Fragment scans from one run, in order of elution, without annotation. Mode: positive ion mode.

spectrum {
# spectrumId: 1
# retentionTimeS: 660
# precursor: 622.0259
#m/z|intensidad
190.8978|127
204.1532|88
225.9377|106
242.2894|100
246.9217|112
250.9118|146
255.0980|112
266.9597|97
274.1080|100
540.0107|133
618.9282|106
619.3665|427
620.3635|382
622.0286|1000
}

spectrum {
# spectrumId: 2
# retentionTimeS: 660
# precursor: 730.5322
#m/z|intensidad
86.0967|46
99.0796|39
125.0013|70
184.0735|1000
185.0749|54
562.4808|58
563.4816|68
704.9747|42
726.5474|46
727.4769|229
727.9713|236
728.4877|142
728.9846|42
730.5398|254
}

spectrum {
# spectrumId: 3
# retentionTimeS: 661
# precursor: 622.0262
#m/z|intensidad
135.0204|66
190.9031|84
197.0189|70
247.1535|92
247.8270|70
285.8128|105
351.9530|74
413.9962|104
455.2899|96
600.9977|92
619.3618|439
619.4346|74
620.3679|207
622.0338|1000
}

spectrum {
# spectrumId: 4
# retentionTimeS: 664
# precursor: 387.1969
#m/z|intensidad
80.9478|145
82.9457|194
230.8957|93
248.8919|99
258.0078|90
281.1284|96
298.0749|107
299.7789|93
341.1994|128
385.2178|177
385.2527|168
385.2927|84
385.3277|93
387.1957|1000
}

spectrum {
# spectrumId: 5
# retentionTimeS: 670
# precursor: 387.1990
#m/z|intensidad
93.0121|108
134.9848|121
143.9602|112
184.8880|170
191.0600|94
206.8571|99
281.0519|126
341.1824|121
344.7756|152
367.2519|211
377.8147|144
385.2523|780
385.3044|121
387.1998|1000
}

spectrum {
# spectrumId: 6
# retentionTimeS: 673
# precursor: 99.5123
#m/z|intensidad
78.9939|87
80.9380|145
88.0033|640
97.0095|1000
98.0056|337
}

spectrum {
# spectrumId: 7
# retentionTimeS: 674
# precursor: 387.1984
#m/z|intensidad
80.9482|183
115.9664|118
177.0144|83
184.8904|124
329.0009|104
341.1932|83
361.8164|71
362.8184|95
363.8237|101
363.8589|95
381.7724|71
385.2244|98
385.2580|337
387.1976|1000
}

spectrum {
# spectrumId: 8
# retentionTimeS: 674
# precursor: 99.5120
#m/z|intensidad
74.9348|162
82.9365|192
88.0041|252
89.0006|344
92.9453|273
97.0093|1000
}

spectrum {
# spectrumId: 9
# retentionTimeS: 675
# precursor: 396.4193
#m/z|intensidad
80.9475|52
132.9914|57
133.9725|55
139.1460|68
175.9890|63
177.1120|60
229.2347|68
243.0699|68
247.0529|57
329.1010|52
341.1942|63
392.7545|99
394.4190|55
396.4206|1000
}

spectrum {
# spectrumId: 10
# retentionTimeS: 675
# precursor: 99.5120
#m/z|intensidad
79.0221|362
88.0045|476
89.0000|200
97.0092|1000
98.0069|476
}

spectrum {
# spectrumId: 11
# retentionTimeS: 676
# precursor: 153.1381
#m/z|intensidad
135.9228|56
140.0724|77
153.1372|1000
}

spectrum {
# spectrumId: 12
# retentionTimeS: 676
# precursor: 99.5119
#m/z|intensidad
89.0004|101
92.9437|278
95.9516|136
97.0094|1000
}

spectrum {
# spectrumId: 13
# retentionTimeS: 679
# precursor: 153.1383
#m/z|intensidad
113.0650|63
115.9600|125
124.0855|85
125.0416|74
135.8872|48
153.1396|1000
}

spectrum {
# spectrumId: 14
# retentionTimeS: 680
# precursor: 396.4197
#m/z|intensidad
90.9757|70
170.1140|62
226.8991|58
276.8773|77
282.8126|58
284.2918|67
292.1826|84
316.7448|77
331.8233|60
358.7733|60
361.1627|58
384.3391|58
386.4229|62
396.4178|1000
}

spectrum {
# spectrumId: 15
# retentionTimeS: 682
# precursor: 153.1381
#m/z|intensidad
108.0422|82
112.0181|75
112.9167|108
116.9658|75
124.0904|75
153.1375|1000
}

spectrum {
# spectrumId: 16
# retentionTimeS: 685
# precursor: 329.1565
#m/z|intensidad
82.9416|155
116.9746|155
162.9110|138
202.9124|151
205.8835|254
215.8837|134
222.8648|246
230.8873|194
244.8830|224
253.9085|216
263.8877|440
281.9059|198
286.8867|147
329.1562|1000
}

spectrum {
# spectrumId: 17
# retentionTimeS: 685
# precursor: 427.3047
#m/z|intensidad
80.9471|539
90.9769|136
117.9616|107
143.9592|91
172.0443|115
190.8978|115
284.8155|111
291.1895|103
313.2723|136
386.7461|91
386.7835|152
425.2816|91
425.3259|115
427.3015|1000
}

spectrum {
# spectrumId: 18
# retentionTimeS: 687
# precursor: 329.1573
#m/z|intensidad
212.8862|152
240.9154|106
251.0418|124
262.8921|235
263.8823|161
268.9965|111
281.8670|120
283.9157|143
285.1714|124
286.9651|175
291.1950|161
308.8382|124
327.1217|198
329.1575|1000
}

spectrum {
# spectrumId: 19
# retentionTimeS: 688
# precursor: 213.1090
#m/z|intensidad
125.1318|43
130.0846|205
170.1926|79
194.1515|59
197.1011|59
213.1082|1000
}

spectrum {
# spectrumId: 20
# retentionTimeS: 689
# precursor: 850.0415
#m/z|intensidad
117.0919|67
118.0919|67
134.9768|65
216.9265|146
285.0280|71
411.9462|73
445.1288|69
628.4347|65
675.9435|65
789.0049|110
808.0018|1000
809.0080|232
846.5593|67
846.6411|77
}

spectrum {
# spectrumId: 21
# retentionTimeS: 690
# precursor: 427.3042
#m/z|intensidad
107.9642|109
117.9594|102
120.0715|98
140.0697|102
152.9808|129
162.9065|145
171.1196|195
195.0904|90
205.0441|98
227.0924|109
387.7416|137
406.6902|102
425.1925|105
427.3036|1000
}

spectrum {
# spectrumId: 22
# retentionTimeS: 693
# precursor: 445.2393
#m/z|intensidad
107.9546|84
184.8872|66
215.9721|107
244.8444|78
276.9924|75
341.1833|75
380.8488|92
397.0642|72
399.2307|95
400.7169|64
402.7371|84
403.7573|98
443.3351|142
445.2431|1000
}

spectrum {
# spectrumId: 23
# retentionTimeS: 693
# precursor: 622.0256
#m/z|intensidad
117.0950|101
176.1375|75
190.9061|88
207.9539|80
247.8231|88
267.9485|111
284.8174|101
310.8931|85
573.3818|108
619.2889|124
619.3633|1000
619.4314|82
620.3817|283
622.0284|794
}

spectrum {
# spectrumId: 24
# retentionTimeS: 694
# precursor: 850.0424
#m/z|intensidad
233.9829|57
239.0921|57
249.1066|63
299.9333|73
376.7386|62
399.0957|63
592.9225|65
655.9691|72
675.9794|115
805.5177|75
808.0010|1000
808.9948|135
810.0157|87
847.5740|114
}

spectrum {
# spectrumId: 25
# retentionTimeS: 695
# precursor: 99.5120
#m/z|intensidad
83.0860|264
88.0037|198
97.0099|1000
}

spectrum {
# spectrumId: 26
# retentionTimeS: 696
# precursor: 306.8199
#m/z|intensidad
80.9469|1000
82.9461|365
119.0850|140
138.9035|93
163.9051|135
207.0327|103
208.9162|131
225.0356|126
227.8468|93
238.8764|79
242.8439|93
267.9847|84
305.1532|308
305.1967|75
}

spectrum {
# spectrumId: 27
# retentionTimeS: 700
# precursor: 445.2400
#m/z|intensidad
184.8850|188
217.0813|82
276.9336|72
295.1967|123
296.8400|106
313.0508|82
318.9956|96
328.7845|86
342.7760|205
391.2022|113
399.2403|86
443.1790|75
443.2984|140
445.2447|1000
}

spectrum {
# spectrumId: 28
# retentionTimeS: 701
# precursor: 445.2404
#m/z|intensidad
80.9468|60
136.0068|63
203.9941|50
206.8939|52
227.0968|56
242.8420|93
278.8015|58
302.0976|60
380.8180|71
392.7078|65
399.2365|117
401.7833|52
443.2672|91
445.2434|1000
}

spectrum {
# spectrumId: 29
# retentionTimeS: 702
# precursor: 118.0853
#m/z|intensidad
76.9367|40
115.9595|32
118.0862|1000
}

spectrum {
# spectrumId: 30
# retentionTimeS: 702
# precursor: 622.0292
#m/z|intensidad
87.0458|76
228.9709|64
242.1483|69
262.1912|84
284.8151|164
308.0644|73
380.2424|67
454.6714|104
573.3628|84
574.3698|124
619.3680|1000
620.3579|147
620.3797|176
622.0262|980
}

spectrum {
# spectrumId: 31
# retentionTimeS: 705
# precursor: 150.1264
#m/z|intensidad
80.9495|131
82.9408|214
91.0540|83
107.0574|92
110.0565|92
115.9607|100
118.9632|210
150.1241|1000
}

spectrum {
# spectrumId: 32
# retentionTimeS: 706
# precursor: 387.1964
#m/z|intensidad
124.1143|86
135.0034|70
137.0947|73
198.0285|76
256.1217|127
311.8021|76
312.7589|70
338.8016|73
344.7166|86
345.2378|92
360.7140|83
383.7935|102
385.2560|587
387.1953|1000
}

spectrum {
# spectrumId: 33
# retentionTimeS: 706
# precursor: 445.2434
#m/z|intensidad
90.9756|135
167.0375|70
184.8917|118
242.8492|152
267.0381|65
302.8376|82
342.7661|107
369.9507|76
380.8184|59
399.2330|115
424.9586|65
443.3274|104
443.3511|127
445.2390|1000
}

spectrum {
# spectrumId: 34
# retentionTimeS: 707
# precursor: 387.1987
#m/z|intensidad
162.9058|74
167.1047|100
179.9830|96
220.8703|80
246.9040|100
266.1166|87
269.8589|93
311.8745|74
341.1918|103
343.7896|100
361.9039|71
369.1818|84
385.2585|479
387.2008|1000
}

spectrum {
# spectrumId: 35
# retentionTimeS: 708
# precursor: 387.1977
#m/z|intensidad
80.9473|223
117.9779|63
156.0119|54
162.0583|58
187.0552|54
218.9227|54
230.9809|61
281.0574|65
283.1259|54
341.1892|67
368.2221|63
385.2571|405
385.2916|117
387.2000|1000
}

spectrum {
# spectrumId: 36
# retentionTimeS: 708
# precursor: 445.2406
#m/z|intensidad
80.9468|178
140.0723|96
157.0180|99
184.8828|79
262.0781|76
271.1040|92
280.8140|89
284.8231|145
335.0500|73
341.1840|99
353.2408|106
399.2287|96
443.3317|350
445.2375|1000
}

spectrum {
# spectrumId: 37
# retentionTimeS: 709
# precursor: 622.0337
#m/z|intensidad
190.9089|194
245.9419|149
284.8200|116
289.9439|116
415.9646|116
504.6634|107
573.3635|212
574.3597|107
618.6729|110
618.9683|107
619.3058|146
619.3614|764
620.3654|251
622.0276|1000
}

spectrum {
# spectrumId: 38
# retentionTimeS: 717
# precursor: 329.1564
#m/z|intensidad
90.9773|139
91.9828|139
161.0795|143
218.8753|101
263.8869|300
265.8861|186
278.9904|118
281.8989|165
282.9047|122
284.8172|114
289.8976|127
306.8343|105
307.9730|114
329.1545|1000
}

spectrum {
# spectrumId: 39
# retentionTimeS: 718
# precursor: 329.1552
#m/z|intensidad
80.9489|146
87.0478|123
90.9776|111
157.9849|99
173.0748|103
180.9147|99
185.1596|119
197.1716|126
235.8942|150
245.8877|134
263.9044|174
281.8995|221
284.8079|95
329.1556|1000
}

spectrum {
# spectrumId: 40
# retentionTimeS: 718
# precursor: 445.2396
#m/z|intensidad
82.9420|68
184.8862|65
276.0417|65
279.1620|76
294.9034|74
295.1784|82
316.8101|88
327.1413|62
365.3051|62
370.7263|65
399.2390|126
400.2533|62
443.3312|318
445.2457|1000
}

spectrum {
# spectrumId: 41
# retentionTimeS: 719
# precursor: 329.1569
#m/z|intensidad
80.9517|168
162.9055|91
207.1203|84
210.8815|87
231.8867|154
244.8831|91
258.8820|87
263.9003|164
281.9047|94
282.8574|107
283.1461|87
286.9051|94
327.2127|124
329.1567|1000
}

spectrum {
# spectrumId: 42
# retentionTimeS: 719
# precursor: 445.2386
#m/z|intensidad
80.9466|102
82.9450|112
110.9985|66
132.9735|71
184.8870|136
216.9202|83
235.1319|63
242.8431|92
306.9792|95
310.8411|71
399.2357|197
443.2944|168
443.3382|126
445.2433|1000
}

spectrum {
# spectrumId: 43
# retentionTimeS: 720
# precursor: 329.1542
#m/z|intensidad
80.9489|253
156.0817|148
230.8790|131
232.8728|139
235.9016|148
238.9833|118
251.9231|118
281.8988|139
284.8258|135
306.1841|156
308.8081|114
327.1981|148
327.2566|236
329.1564|1000
}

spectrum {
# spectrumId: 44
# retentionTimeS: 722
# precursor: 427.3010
#m/z|intensidad
80.9464|146
117.9730|79
142.1262|79
184.8879|142
203.0623|94
210.8831|88
256.8323|70
258.0623|76
258.8092|106
332.8654|70
361.8094|79
381.9760|79
425.3250|76
427.3053|1000
}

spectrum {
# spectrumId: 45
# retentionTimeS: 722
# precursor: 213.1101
#m/z|intensidad
130.0858|246
142.1173|45
176.9922|52
183.0643|100
186.0614|90
213.1079|1000
}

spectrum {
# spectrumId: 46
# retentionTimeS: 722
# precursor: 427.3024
#m/z|intensidad
82.9429|93
118.9711|67
150.9319|46
160.9846|46
171.0502|56
197.0545|50
229.2414|58
243.0824|52
268.9993|42
282.2823|44
332.8159|48
343.7908|54
345.8307|56
427.3063|1000
}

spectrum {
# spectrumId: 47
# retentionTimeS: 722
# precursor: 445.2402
#m/z|intensidad
107.9660|146
108.0186|39
162.9949|41
295.1876|54
300.1467|46
341.1864|65
342.7675|96
388.0338|41
390.7879|63
399.2405|58
400.7322|60
443.3030|168
443.3274|120
445.2442|1000
}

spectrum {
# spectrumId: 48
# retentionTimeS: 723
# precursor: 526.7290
#m/z|intensidad
82.9458|120
140.0680|104
162.9956|129
190.9028|1000
195.0692|94
208.9090|220
249.0441|85
284.8070|82
356.7292|94
396.2102|88
488.8798|94
488.9432|94
524.3256|384
524.8263|186
}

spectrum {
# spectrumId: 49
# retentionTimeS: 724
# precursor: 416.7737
#m/z|intensidad
80.9466|1000
82.9453|163
138.8924|122
156.9964|118
202.0980|118
248.8537|122
250.8577|172
305.2070|145
321.9258|118
335.9843|113
341.1946|131
375.0205|190
414.2712|177
415.1406|172
}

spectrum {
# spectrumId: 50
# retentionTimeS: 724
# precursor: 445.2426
#m/z|intensidad
80.9496|63
140.0724|103
170.9703|66
190.9055|111
216.9904|66
228.1195|69
292.8387|61
399.2510|77
400.2455|63
403.2502|63
443.2418|127
443.3083|182
443.3462|262
445.2396|1000
}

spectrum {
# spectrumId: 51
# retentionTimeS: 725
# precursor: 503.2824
#m/z|intensidad
80.9404|111
116.9644|80
171.0675|77
277.0162|111
287.0734|89
300.8504|77
343.2071|83
361.2532|80
385.2861|80
457.2732|283
458.2979|126
478.0287|89
501.3546|83
503.2839|1000
}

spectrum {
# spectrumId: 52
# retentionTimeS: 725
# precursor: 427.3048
#m/z|intensidad
139.0769|65
150.9988|53
180.0540|65
190.9378|56
198.9137|56
236.8605|51
265.1813|51
357.9572|62
357.9802|49
360.7849|53
385.2330|56
425.0076|56
425.3997|67
427.3046|1000
}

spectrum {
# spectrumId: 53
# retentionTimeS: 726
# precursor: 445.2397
#m/z|intensidad
80.9467|68
90.9764|68
96.9277|76
107.9658|108
182.8874|81
190.9027|92
206.8950|79
216.2726|98
244.8428|70
399.2366|236
441.4958|92
443.2975|144
443.3385|195
445.2449|1000
}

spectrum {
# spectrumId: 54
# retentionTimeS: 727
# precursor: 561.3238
#m/z|intensidad
148.9770|64
150.9709|81
264.8502|64
282.2857|71
310.3022|83
344.7740|86
400.7449|76
457.2752|150
515.3271|131
520.9872|86
559.2823|78
559.3773|877
559.5165|841
561.3262|1000
}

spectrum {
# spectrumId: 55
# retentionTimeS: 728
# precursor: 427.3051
#m/z|intensidad
90.9779|73
133.0789|68
190.8986|73
241.1062|84
242.8439|94
258.8179|81
284.8089|65
288.1193|65
304.7600|81
403.0048|73
422.4722|68
424.4515|89
425.4014|68
427.3023|1000
}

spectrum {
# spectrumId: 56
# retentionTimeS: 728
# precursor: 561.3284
#m/z|intensidad
184.8893|97
193.0872|57
247.1729|55
282.2346|53
331.8145|63
339.2897|55
470.2521|80
486.5624|80
498.0691|53
515.3072|70
559.3795|735
559.4723|57
559.5269|322
561.3235|1000
}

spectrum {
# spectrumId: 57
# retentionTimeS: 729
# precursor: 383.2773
#m/z|intensidad
87.0412|88
114.0938|95
121.0996|117
209.2270|95
216.9138|99
321.3246|73
338.3396|304
341.1718|106
341.8379|84
352.2679|106
353.0482|81
381.1424|103
381.3356|92
383.2769|1000
}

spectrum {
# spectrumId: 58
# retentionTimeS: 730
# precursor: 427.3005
#m/z|intensidad
80.9489|62
134.9992|56
137.0049|52
184.8889|66
198.8636|116
208.9137|56
320.1801|58
324.3397|71
345.0980|52
422.2329|60
424.4418|305
425.3578|100
425.4564|546
427.3040|1000
}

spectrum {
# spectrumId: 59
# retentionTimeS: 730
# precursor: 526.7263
#m/z|intensidad
80.9468|125
140.9066|95
190.9014|1000
191.9016|99
201.1026|91
209.9208|125
226.9482|87
282.2426|103
357.0317|91
487.0281|91
491.8034|122
524.2587|91
524.3291|274
524.8207|95
}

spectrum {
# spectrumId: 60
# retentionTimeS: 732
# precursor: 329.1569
#m/z|intensidad
148.9391|70
149.0546|76
160.9175|84
220.9027|84
240.8754|130
263.8894|70
279.9096|76
281.9074|97
283.1842|95
286.9932|73
302.8212|73
308.8439|78
308.9037|89
329.1548|1000
}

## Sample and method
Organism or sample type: Mus musculus
Mass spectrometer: maXis
Study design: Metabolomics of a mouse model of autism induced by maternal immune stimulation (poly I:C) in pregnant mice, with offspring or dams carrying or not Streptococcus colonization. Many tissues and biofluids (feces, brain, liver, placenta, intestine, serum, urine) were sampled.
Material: fluid
Treatment: poly I:C, Streptococcus
Dataset: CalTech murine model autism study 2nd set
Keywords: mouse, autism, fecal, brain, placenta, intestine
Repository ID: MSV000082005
